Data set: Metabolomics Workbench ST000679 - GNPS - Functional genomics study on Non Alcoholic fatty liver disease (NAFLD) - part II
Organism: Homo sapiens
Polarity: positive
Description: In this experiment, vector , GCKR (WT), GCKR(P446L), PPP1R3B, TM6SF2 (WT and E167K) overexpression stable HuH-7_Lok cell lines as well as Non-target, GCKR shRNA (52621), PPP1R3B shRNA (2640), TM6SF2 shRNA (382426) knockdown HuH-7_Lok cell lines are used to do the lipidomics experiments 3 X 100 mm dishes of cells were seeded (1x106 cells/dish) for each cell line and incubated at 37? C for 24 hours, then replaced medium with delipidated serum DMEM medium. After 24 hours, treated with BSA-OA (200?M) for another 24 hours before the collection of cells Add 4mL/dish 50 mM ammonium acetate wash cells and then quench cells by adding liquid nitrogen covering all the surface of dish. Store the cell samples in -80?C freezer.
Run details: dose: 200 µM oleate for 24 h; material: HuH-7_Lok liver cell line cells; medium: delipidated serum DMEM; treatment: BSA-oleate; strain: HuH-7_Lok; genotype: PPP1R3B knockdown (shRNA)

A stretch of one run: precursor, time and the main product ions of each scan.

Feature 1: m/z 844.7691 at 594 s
<peaks>
- 237.221 (2)
- 311.259 (5)
- 339.291 (5)
- 519.441 (5)
- 520.446 (2)
- 521.451 (5)
- 545.456 (42)
- 546.462 (3)
- 547.472 (71)
- 549.487 (17)
- 562.518 (5)
- 571.472 (4)
- 572.474 (3)
- 573.488 (100)
- 574.491 (7)
- 575.501 (37)
- 576.504 (5)
- 577.511 (6)
- 599.502 (2)
- 601.519 (22)
- 603.535 (29)
- 809.698 (4)
- 827.710 (26)
- 842.035 (3)
</peaks>

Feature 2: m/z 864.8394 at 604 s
<peaks>
- 88.113 (100)
- 197.082 (4)
- 549.488 (3)
- 551.503 (9)
- 565.488 (3)
- 577.519 (71)
- 591.500 (3)
- 605.554 (3)
- 847.748 (2)
- 862.037 (3)
</peaks>

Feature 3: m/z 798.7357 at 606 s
<peaks>
- 391.272 (1)
- 495.438 (1)
- 496.444 (2)
- 497.447 (6)
- 498.450 (7)
- 499.450 (4)
- 522.446 (1)
- 522.465 (3)
- 523.462 (9)
- 524.468 (15)
- 525.471 (16)
- 526.483 (10)
- 527.489 (5)
- 550.493 (3)
- 551.496 (9)
- 552.497 (13)
- 553.503 (12)
- 554.516 (2)
- 555.508 (1)
- 578.515 (1)
- 579.522 (3)
- 580.521 (5)
- 581.532 (4)
- 781.709 (1)
- 796.175 (1)
- 798.733 (100)
</peaks>

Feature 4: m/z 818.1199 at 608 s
<peaks>
- 311.256 (4)
- 495.437 (4)
- 519.445 (32)
- 521.444 (3)
- 521.459 (5)
- 545.448 (20)
- 547.474 (40)
- 549.488 (100)
- 551.516 (7)
- 573.484 (8)
- 575.511 (31)
- 783.716 (3)
- 801.691 (5)
- 816.082 (5)
</peaks>

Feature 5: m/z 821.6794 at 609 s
<peaks>
- 219.211 (2)
- 237.221 (5)
- 238.225 (2)
- 265.253 (3)
- 285.242 (3)
- 311.258 (3)
- 313.274 (5)
- 314.277 (3)
- 339.290 (3)
- 340.292 (2)
- 496.444 (3)
- 521.455 (59)
- 522.459 (75)
- 523.470 (12)
- 524.475 (22)
- 547.471 (40)
- 548.474 (61)
- 549.485 (76)
- 550.489 (100)
- 552.508 (3)
- 575.502 (35)
- 576.505 (61)
- 577.517 (21)
- 578.520 (43)
- 603.534 (7)
- 604.538 (23)
- 804.717 (13)
- 819.121 (5)
</peaks>

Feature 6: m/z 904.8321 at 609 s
<peaks>
- 74.098 (1)
- 88.113 (5)
- 102.128 (14)
- 565.521 (1)
- 575.511 (1)
- 577.516 (1)
- 591.531 (1)
- 603.508 (1)
- 603.536 (5)
- 604.538 (1)
- 605.542 (4)
- 617.546 (1)
- 650.525 (1)
- 901.861 (1)
- 904.825 (100)
</peaks>

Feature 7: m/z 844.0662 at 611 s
<peaks>
- 233.190 (4)
- 265.256 (3)
- 271.257 (2)
- 339.288 (7)
- 521.451 (20)
- 543.456 (5)
- 545.435 (11)
- 545.459 (20)
- 546.456 (3)
- 547.458 (9)
- 547.480 (9)
- 549.487 (7)
- 549.511 (3)
- 571.468 (8)
- 573.483 (40)
- 575.504 (100)
- 577.526 (18)
- 599.487 (3)
- 599.511 (6)
- 601.512 (8)
- 603.522 (16)
- 809.699 (2)
- 827.705 (5)
- 827.729 (5)
- 842.041 (2)
</peaks>

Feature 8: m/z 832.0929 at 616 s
<peaks>
- 147.070 (11)
- 221.089 (23)
- 281.053 (11)
- 289.239 (4)
- 290.251 (4)
- 355.067 (72)
- 509.463 (15)
- 533.416 (20)
- 533.452 (25)
- 535.457 (5)
- 535.491 (20)
- 537.474 (15)
- 547.448 (15)
- 559.453 (10)
- 559.479 (10)
- 561.485 (100)
- 563.490 (21)
- 563.511 (50)
- 563.536 (36)
- 573.465 (5)
- 577.496 (10)
- 577.523 (26)
- 579.523 (10)
- 603.541 (53)
- 813.724 (19)
</peaks>

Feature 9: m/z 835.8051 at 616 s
<peaks>
- 313.273 (3)
- 522.458 (3)
- 524.476 (4)
- 535.473 (50)
- 536.476 (82)
- 537.487 (9)
- 538.491 (16)
- 547.472 (6)
- 548.475 (11)
- 549.488 (35)
- 550.491 (62)
- 561.488 (25)
- 562.491 (52)
- 563.503 (53)
- 564.506 (100)
- 566.519 (3)
- 575.504 (23)
- 576.507 (50)
- 577.519 (14)
- 578.522 (30)
- 589.519 (11)
- 590.523 (26)
- 591.531 (4)
- 592.536 (8)
- 603.534 (3)
- 604.539 (9)
- 818.732 (11)
- 833.085 (4)
</peaks>

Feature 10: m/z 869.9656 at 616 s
<peaks>
- 88.113 (56)
- 89.116 (28)
- 233.197 (24)
- 243.218 (12)
- 289.278 (10)
- 311.259 (11)
- 313.275 (32)
- 523.491 (18)
- 524.467 (34)
- 546.456 (19)
- 547.466 (54)
- 549.473 (26)
- 549.507 (28)
- 571.458 (19)
- 573.487 (19)
- 575.501 (14)
- 575.512 (19)
- 587.511 (24)
- 589.519 (14)
- 597.518 (29)
- 599.517 (29)
- 601.518 (100)
- 603.528 (77)
- 615.538 (15)
- 851.745 (12)
- 851.777 (23)
- 853.714 (32)
- 866.942 (23)
</peaks>

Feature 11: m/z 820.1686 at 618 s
<peaks>
- 135.124 (2)
- 219.205 (3)
- 237.220 (2)
- 311.256 (3)
- 313.261 (2)
- 521.456 (68)
- 523.459 (7)
- 523.484 (6)
- 547.468 (74)
- 549.485 (100)
- 551.503 (63)
- 575.507 (34)
- 575.530 (10)
- 577.514 (40)
- 603.534 (12)
- 743.606 (2)
- 803.736 (5)
</peaks>

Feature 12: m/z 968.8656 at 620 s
<peaks>
- 88.113 (13)
- 575.508 (2)
- 577.520 (8)
- 603.533 (1)
- 951.779 (1)
- 951.809 (1)
- 968.860 (100)
</peaks>

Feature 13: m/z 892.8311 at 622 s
<peaks>
- 59.062 (1)
- 88.113 (19)
- 549.491 (1)
- 550.487 (1)
- 550.507 (1)
- 576.503 (1)
- 577.518 (2)
- 578.518 (2)
- 579.535 (3)
- 587.504 (1)
- 605.547 (1)
- 832.736 (2)
- 857.708 (1)
- 857.735 (1)
- 875.731 (1)
- 889.900 (1)
- 892.823 (100)
</peaks>

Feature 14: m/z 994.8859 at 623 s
<peaks>
- 88.113 (11)
- 601.523 (1)
- 603.531 (13)
- 605.549 (3)
- 695.554 (1)
- 959.800 (1)
- 977.797 (1)
- 977.827 (1)
- 994.875 (100)
</peaks>

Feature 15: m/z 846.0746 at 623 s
<peaks>
- 265.255 (2)
- 285.239 (2)
- 313.276 (4)
- 339.292 (7)
- 523.480 (36)
- 545.441 (3)
- 547.445 (13)
- 547.476 (47)
- 549.499 (29)
- 563.493 (9)
- 563.507 (25)
- 573.485 (47)
- 574.503 (6)
- 575.505 (60)
- 575.723 (4)
- 577.514 (100)
- 591.529 (3)
- 591.554 (4)
- 601.515 (4)
- 601.544 (4)
- 603.515 (7)
- 603.535 (25)
- 603.559 (12)
- 827.757 (5)
- 828.719 (5)
- 829.701 (9)
- 829.742 (3)
</peaks>

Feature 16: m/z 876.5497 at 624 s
<peaks>
- 237.222 (2)
- 265.253 (4)
- 266.257 (3)
- 339.290 (5)
- 340.294 (6)
- 549.485 (3)
- 550.492 (7)
- 551.495 (6)
- 575.503 (58)
- 576.506 (100)
- 577.509 (77)
- 578.521 (25)
- 579.525 (22)
- 601.520 (5)
- 602.523 (17)
- 603.532 (44)
- 604.537 (75)
- 605.540 (63)
- 630.553 (3)
- 631.558 (3)
- 841.756 (3)
- 858.761 (3)
- 859.767 (24)
- 873.994 (4)
</peaks>

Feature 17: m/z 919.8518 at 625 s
<peaks>
- 88.113 (16)
- 89.116 (2)
- 577.517 (1)
- 605.539 (1)
- 606.555 (1)
- 612.889 (1)
- 613.891 (14)
- 614.896 (30)
- 615.897 (13)
- 919.848 (100)
</peaks>

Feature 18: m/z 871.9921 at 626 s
<peaks>
- 217.188 (6)
- 311.270 (7)
- 313.278 (5)
- 339.284 (7)
- 548.480 (9)
- 549.494 (69)
- 551.501 (13)
- 573.451 (7)
- 573.485 (62)
- 574.477 (5)
- 575.505 (24)
- 577.517 (10)
- 589.512 (33)
- 589.547 (10)
- 589.598 (5)
- 599.488 (5)
- 601.518 (37)
- 602.503 (5)
- 602.527 (7)
- 603.537 (100)
- 604.533 (6)
- 604.564 (8)
- 605.527 (8)
- 617.552 (13)
- 627.546 (9)
- 629.538 (6)
- 853.757 (9)
- 855.724 (9)
</peaks>

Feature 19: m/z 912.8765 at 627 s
<peaks>
- 191.180 (3)
- 257.227 (5)
- 265.253 (3)
- 271.243 (5)
- 275.238 (7)
- 289.253 (7)
- 325.274 (5)
- 339.290 (19)
- 549.485 (4)
- 561.490 (3)
- 563.503 (5)
- 575.503 (9)
- 577.517 (6)
- 587.503 (4)
- 589.519 (92)
- 591.535 (14)
- 601.518 (6)
- 603.534 (100)
- 613.519 (76)
- 615.534 (9)
- 625.521 (5)
- 627.535 (27)
- 639.536 (7)
- 641.549 (11)
- 877.764 (8)
- 894.864 (7)
- 895.776 (40)
- 909.887 (3)
</peaks>

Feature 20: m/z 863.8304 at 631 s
<peaks>
- 339.292 (2)
- 537.488 (2)
- 538.490 (4)
- 549.487 (2)
- 550.493 (4)
- 551.504 (3)
- 552.509 (6)
- 561.488 (2)
- 562.488 (4)
- 563.503 (54)
- 564.506 (100)
- 565.514 (5)
- 566.519 (10)
- 575.500 (11)
- 576.505 (20)
- 577.518 (29)
- 578.523 (57)
- 589.518 (21)
- 590.523 (45)
- 591.534 (13)
- 592.536 (31)
- 603.536 (11)
- 604.539 (25)
- 606.553 (3)
- 618.548 (2)
- 846.766 (6)
</peaks>

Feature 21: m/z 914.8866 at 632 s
<peaks>
- 265.253 (2)
- 339.288 (6)
- 563.503 (9)
- 575.502 (5)
- 577.518 (7)
- 587.503 (3)
- 589.519 (31)
- 591.534 (11)
- 601.518 (13)
- 603.534 (66)
- 615.533 (100)
- 617.549 (15)
- 627.535 (6)
- 629.551 (26)
- 632.633 (4)
- 641.551 (6)
- 643.566 (8)
- 655.565 (4)
- 879.780 (6)
- 896.880 (3)
- 897.790 (29)
- 911.896 (2)
</peaks>

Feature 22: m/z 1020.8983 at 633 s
<peaks>
- 59.062 (3)
- 88.115 (16)
- 551.508 (3)
- 577.523 (27)
- 578.512 (16)
- 578.530 (21)
- 704.465 (6)
- 705.448 (11)
- 705.488 (9)
- 876.796 (7)
- 960.767 (29)
- 961.694 (5)
- 961.720 (5)
- 1003.704 (100)
- 1003.742 (48)
- 1003.783 (3)
</peaks>

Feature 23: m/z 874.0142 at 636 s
<peaks>
- 135.112 (4)
- 237.226 (3)
- 265.254 (5)
- 313.276 (4)
- 549.477 (11)
- 549.500 (6)
- 550.483 (13)
- 551.495 (10)
- 551.515 (6)
- 573.494 (16)
- 574.483 (19)
- 574.509 (11)
- 575.503 (100)
- 576.503 (17)
- 577.513 (26)
- 578.531 (5)
- 591.536 (70)
- 601.514 (31)
- 602.511 (3)
- 602.534 (12)
- 603.536 (75)
- 604.535 (43)
- 605.589 (3)
- 628.549 (6)
- 786.617 (4)
- 855.782 (6)
- 856.817 (5)
- 857.758 (3)
</peaks>

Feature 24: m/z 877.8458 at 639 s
<peaks>
- 265.252 (3)
- 313.272 (2)
- 339.289 (2)
- 550.489 (3)
- 551.502 (5)
- 552.506 (8)
- 575.503 (8)
- 576.506 (16)
- 577.517 (72)
- 578.520 (100)
- 579.532 (4)
- 580.534 (7)
- 603.534 (39)
- 604.537 (68)
- 605.550 (9)
- 606.552 (18)
- 860.779 (10)
- 875.003 (3)
</peaks>

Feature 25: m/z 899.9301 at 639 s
<peaks>
- 271.240 (9)
- 289.256 (11)
- 290.256 (8)
- 313.275 (6)
- 339.292 (11)
- 549.500 (7)
- 573.485 (5)
- 575.504 (31)
- 576.506 (42)
- 577.518 (100)
- 578.523 (11)
- 599.509 (11)
- 600.504 (23)
- 600.631 (6)
- 601.522 (76)
- 603.533 (41)
- 604.528 (8)
- 604.555 (6)
- 605.541 (6)
- 627.510 (9)
- 627.540 (25)
- 628.529 (11)
- 629.542 (12)
- 630.554 (5)
- 864.741 (6)
- 865.739 (6)
- 882.777 (17)
- 883.757 (15)
</peaks>

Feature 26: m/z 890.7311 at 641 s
<peaks>
- 265.253 (5)
- 339.289 (2)
- 563.503 (16)
- 565.519 (6)
- 575.504 (4)
- 577.518 (35)
- 589.519 (20)
- 591.533 (100)
- 593.540 (2)
- 603.533 (63)
- 605.549 (23)
- 617.549 (34)
- 619.566 (7)
- 631.565 (9)
- 873.791 (12)
- 887.974 (3)
</peaks>

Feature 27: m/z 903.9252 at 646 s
<peaks>
- 265.252 (3)
- 339.290 (2)
- 576.507 (2)
- 577.519 (15)
- 578.523 (9)
- 579.535 (7)
- 580.538 (12)
- 601.518 (2)
- 602.525 (5)
- 603.534 (74)
- 604.537 (100)
- 605.550 (33)
- 606.552 (3)
- 629.552 (4)
- 630.554 (9)
- 631.565 (10)
- 632.566 (3)
- 886.794 (12)
- 900.928 (2)
</peaks>

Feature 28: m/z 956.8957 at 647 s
<peaks>
- 271.242 (4)
- 289.254 (6)
- 290.256 (5)
- 339.288 (9)
- 340.292 (9)
- 577.520 (15)
- 578.522 (36)
- 579.526 (30)
- 603.534 (20)
- 604.537 (37)
- 605.541 (33)
- 607.557 (4)
- 627.536 (6)
- 628.539 (23)
- 629.542 (30)
- 630.548 (10)
- 631.563 (36)
- 632.569 (84)
- 633.574 (87)
- 655.562 (26)
- 656.569 (69)
- 657.574 (100)
- 682.583 (16)
- 683.588 (23)
- 685.609 (6)
- 921.817 (17)
- 939.829 (99)
- 953.794 (7)
</peaks>

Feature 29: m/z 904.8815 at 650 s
<peaks>
- 265.252 (7)
- 339.289 (4)
- 341.305 (3)
- 549.485 (3)
- 551.502 (3)
- 575.504 (4)
- 577.516 (46)
- 579.532 (7)
- 603.531 (79)
- 604.550 (3)
- 605.546 (100)
- 606.576 (18)
- 606.970 (4)
- 607.158 (4)
- 607.179 (2)
- 607.536 (8)
- 631.562 (41)
- 633.581 (9)
- 887.804 (20)
- 901.942 (6)
</peaks>

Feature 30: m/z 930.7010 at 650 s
<peaks>
- 265.252 (7)
- 293.284 (4)
- 339.290 (6)
- 367.321 (4)
- 549.488 (2)
- 575.503 (11)
- 577.518 (24)
- 601.608 (2)
- 603.532 (97)
- 605.144 (3)
- 605.543 (23)
- 629.550 (19)
- 631.563 (100)
- 632.619 (5)
- 633.016 (6)
- 633.214 (9)
- 633.407 (3)
- 633.589 (29)
- 657.580 (22)
- 659.597 (15)
- 895.811 (5)
- 913.820 (44)
- 927.874 (8)
</peaks>

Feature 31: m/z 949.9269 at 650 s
<peaks>
- 88.114 (100)
- 89.117 (8)
- 327.220 (5)
- 603.536 (11)
- 604.543 (6)
- 605.554 (7)
- 606.543 (7)
- 607.561 (7)
- 649.531 (5)
- 889.844 (5)
- 932.759 (7)
</peaks>

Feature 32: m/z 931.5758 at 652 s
<peaks>
- 265.253 (5)
- 266.257 (2)
- 293.285 (2)
- 339.290 (4)
- 340.294 (2)
- 367.320 (2)
- 575.504 (5)
- 576.509 (7)
- 577.520 (15)
- 578.522 (20)
- 603.533 (73)
- 604.537 (74)
- 605.551 (28)
- 606.552 (37)
- 629.551 (20)
- 630.554 (32)
- 631.564 (96)
- 632.568 (100)
- 633.593 (27)
- 634.588 (6)
- 657.582 (12)
- 658.586 (25)
- 659.598 (6)
- 660.601 (13)
- 896.813 (5)
- 913.822 (2)
- 914.825 (37)
- 928.873 (6)
</peaks>

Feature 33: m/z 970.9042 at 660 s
<peaks>
- 577.521 (4)
- 587.505 (4)
- 589.518 (15)
- 591.534 (20)
- 601.517 (5)
- 603.533 (16)
- 605.549 (15)
- 615.536 (13)
- 617.550 (19)
- 619.566 (32)
- 629.550 (11)
- 631.562 (13)
- 633.582 (5)
- 643.566 (26)
- 645.581 (21)
- 647.594 (5)
- 655.566 (17)
- 657.581 (20)
- 659.594 (15)
- 669.580 (18)
- 671.598 (100)
- 673.612 (14)
- 683.598 (22)
- 685.615 (20)
- 697.614 (14)
- 699.626 (10)
- 935.838 (12)
- 953.853 (51)
</peaks>

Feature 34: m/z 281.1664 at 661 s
<peaks>
- 121.030 (3)
- 122.034 (4)
- 123.035 (3)
- 149.022 (55)
- 150.027 (71)
- 151.029 (100)
- 205.086 (2)
- 206.089 (9)
- 207.092 (16)
- 281.169 (20)
</peaks>

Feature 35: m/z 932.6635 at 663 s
<peaks>
- 265.252 (5)
- 339.289 (2)
- 521.456 (3)
- 549.488 (24)
- 551.504 (5)
- 575.504 (7)
- 577.518 (52)
- 579.534 (8)
- 603.533 (60)
- 605.549 (67)
- 607.562 (4)
- 631.565 (64)
- 633.580 (100)
- 659.596 (54)
- 661.613 (26)
- 687.630 (12)
- 897.826 (2)
- 915.838 (21)
- 929.888 (6)
</peaks>

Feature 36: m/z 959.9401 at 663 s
<peaks>
- 265.253 (5)
- 321.315 (3)
- 339.290 (3)
- 549.489 (3)
- 550.492 (4)
- 575.504 (18)
- 576.507 (26)
- 577.519 (17)
- 578.522 (27)
- 603.534 (55)
- 604.538 (69)
- 605.551 (9)
- 606.553 (15)
- 631.566 (38)
- 632.569 (54)
- 634.584 (5)
- 657.581 (6)
- 658.585 (13)
- 659.596 (75)
- 660.599 (100)
- 662.619 (3)
- 685.614 (12)
- 686.617 (28)
- 687.630 (15)
- 688.632 (34)
- 924.851 (4)
- 942.857 (41)
- 956.812 (7)
</peaks>

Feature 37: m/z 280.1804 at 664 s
<peaks>
- 121.028 (5)
- 122.032 (4)
- 149.023 (100)
- 150.027 (96)
- 205.087 (6)
- 206.091 (16)
</peaks>

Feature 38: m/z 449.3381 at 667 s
<peaks>
- 59.063 (54)
- 102.131 (3)
- 147.113 (3)
- 449.343 (100)
</peaks>

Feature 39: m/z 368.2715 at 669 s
<peaks>
- 88.113 (100)
- 89.115 (49)
- 90.118 (7)
- 102.092 (3)
- 199.964 (6)
- 227.179 (2)
- 266.997 (2)
- 323.309 (6)
- 351.190 (2)
- 351.241 (4)
- 368.272 (38)
</peaks>

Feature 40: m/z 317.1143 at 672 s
<peaks>
- 59.062 (2)
- 88.110 (1)
- 104.993 (1)
- 130.996 (2)
- 218.124 (4)
- 256.956 (20)
- 256.976 (5)
- 264.249 (5)
- 300.267 (5)
- 317.114 (100)
</peaks>

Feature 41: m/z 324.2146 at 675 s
<peaks>
- 86.102 (2)
- 88.116 (2)
- 149.023 (33)
- 181.059 (4)
- 205.072 (4)
- 205.086 (12)
- 209.169 (1)
- 223.114 (12)
- 236.144 (4)
- 279.161 (35)
- 307.170 (2)
- 307.197 (14)
- 324.219 (100)
</peaks>

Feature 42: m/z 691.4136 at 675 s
<peaks>
- 301.140 (31)
- 413.269 (100)
- 691.420 (42)
</peaks>

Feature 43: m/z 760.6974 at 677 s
<peaks>
- 184.073 (100)
- 247.247 (2)
- 369.354 (62)
- 383.366 (19)
- 743.658 (5)
- 760.688 (43)
</peaks>

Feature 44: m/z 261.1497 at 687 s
<peaks>
- 98.977 (100)
- 99.982 (19)
- 118.971 (10)
- 132.138 (16)
- 140.003 (34)
- 141.004 (34)
- 142.033 (23)
- 200.926 (13)
- 201.068 (44)
</peaks>

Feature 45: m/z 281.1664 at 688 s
<peaks>
- 121.029 (4)
- 122.031 (4)
- 123.035 (3)
- 149.023 (52)
- 150.026 (82)
- 151.028 (100)
- 205.086 (3)
- 206.088 (8)
- 207.091 (18)
- 281.167 (28)
</peaks>

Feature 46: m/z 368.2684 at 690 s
<peaks>
- 88.113 (100)
- 89.117 (51)
- 90.120 (9)
- 102.128 (2)
- 199.961 (3)
- 323.313 (4)
- 351.235 (4)
- 368.268 (55)
</peaks>

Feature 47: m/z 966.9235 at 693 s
<peaks>
- 550.491 (1)
- 551.488 (1)
- 551.511 (1)
- 552.502 (2)
- 577.519 (4)
- 578.515 (3)
- 579.528 (5)
- 580.526 (9)
- 581.532 (4)
- 603.552 (1)
- 663.628 (3)
- 663.653 (1)
- 664.602 (1)
- 664.634 (4)
- 665.630 (7)
- 666.641 (9)
- 667.643 (6)
- 689.635 (2)
- 689.657 (3)
- 690.664 (2)
- 691.650 (6)
- 692.654 (8)
- 693.658 (7)
- 695.683 (1)
- 908.780 (1)
- 949.923 (1)
- 962.904 (1)
- 966.920 (100)
</peaks>

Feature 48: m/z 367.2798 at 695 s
<peaks>
- 88.113 (100)
- 89.117 (35)
- 322.310 (3)
</peaks>

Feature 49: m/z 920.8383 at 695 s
<peaks>
- 367.338 (2)
- 369.353 (4)
- 535.466 (1)
- 575.511 (1)
- 577.511 (1)
- 578.516 (4)
- 579.526 (4)
- 591.532 (1)
- 595.544 (2)
- 605.539 (1)
- 606.540 (1)
- 607.578 (1)
- 619.586 (1)
- 620.578 (2)
- 620.615 (1)
- 621.560 (42)
- 623.575 (7)
- 623.606 (1)
- 633.557 (1)
- 647.579 (6)
- 649.593 (15)
- 675.612 (1)
- 903.815 (1)
- 903.843 (1)
- 920.832 (100)
</peaks>

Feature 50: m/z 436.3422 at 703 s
<peaks>
- 113.061 (5)
- 113.132 (6)
- 149.022 (54)
- 167.037 (12)
- 217.053 (14)
- 261.029 (5)
- 261.045 (7)
- 261.147 (2)
- 279.169 (14)
- 292.194 (4)
- 302.151 (2)
- 331.877 (6)
- 353.161 (2)
- 353.206 (6)
- 377.125 (50)
- 391.281 (70)
- 391.313 (4)
- 419.295 (2)
- 419.325 (21)
- 419.382 (6)
- 436.338 (100)
</peaks>

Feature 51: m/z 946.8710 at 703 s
<peaks>
- 603.535 (13)
- 647.634 (100)
- 673.583 (2)
- 673.647 (15)
- 929.892 (8)
</peaks>
